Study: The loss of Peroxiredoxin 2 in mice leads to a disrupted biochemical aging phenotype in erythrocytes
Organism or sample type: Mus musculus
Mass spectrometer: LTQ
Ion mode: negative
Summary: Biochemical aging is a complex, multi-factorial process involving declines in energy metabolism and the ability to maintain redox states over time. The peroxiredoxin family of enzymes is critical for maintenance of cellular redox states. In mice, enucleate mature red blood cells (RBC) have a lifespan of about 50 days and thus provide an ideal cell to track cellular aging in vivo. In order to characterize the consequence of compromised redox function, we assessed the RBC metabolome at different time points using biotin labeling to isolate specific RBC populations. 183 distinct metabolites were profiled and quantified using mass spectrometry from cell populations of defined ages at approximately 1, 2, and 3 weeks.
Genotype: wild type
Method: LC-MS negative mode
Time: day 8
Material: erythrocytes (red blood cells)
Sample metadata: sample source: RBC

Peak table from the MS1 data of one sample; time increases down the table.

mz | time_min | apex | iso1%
258.3 | 6.90 | 2.2e3 | -
204.3 | 6.91 | 1.7e3 | -
350.2 | 6.91 | 1.5e3 | -
314.7 | 6.91 | 1.1e3 | -
328.4 | 6.91 | 1.0e3 | -
380.0 | 6.93 | 1.4e3 | -
272.4 | 6.93 | 1.1e3 | -
338.5 | 6.94 | 4.3e3 | -
245.3 | 6.94 | 2.0e3 | -
212.2 | 6.95 | 2.0e3 | -
267.2 | 6.95 | 1.8e3 | -
315.0 | 6.97 | 1.2e3 | -
244.8 | 6.99 | 2.0e3 | -
295.1 | 6.99 | 1.5e3 | -
311.5 | 6.99 | 1.5e3 | -
365.2 | 6.99 | 1.1e3 | -
224.1 | 6.99 | 1.0e3 | -
463.1 | 6.99 | 9.5e2 | 40
120.4 | 7.01 | 1.0e4 | -
100.3 | 7.01 | 7.7e3 | -
278.2 | 7.01 | 3.7e3 | -
273.3 | 7.01 | 1.7e3 | -
326.2 | 7.01 | 1.6e3 | -
268.4 | 7.01 | 1.1e3 | -
260.0 | 7.01 | 1.1e3 | -
381.0 | 7.01 | 9.6e2 | -
274.8 | 7.02 | 2.3e3 | -
314.2 | 7.03 | 1.3e3 | -
380.0 | 7.03 | 1.2e3 | -
378.5 | 7.03 | 1.0e3 | -
206.3 | 7.04 | 1.7e3 | -
315.3 | 7.05 | 1.3e3 | -
260.3 | 7.05 | 1.2e3 | -
293.2 | 7.06 | 1.3e3 | -
285.4 | 7.06 | 1.2e3 | -
242.3 | 7.06 | 1.3e3 | -
311.2 | 7.06 | 1.2e3 | -
237.1 | 7.06 | 1.1e3 | -
312.2 | 7.07 | 1.3e3 | -
326.7 | 7.08 | 1.2e3 | -
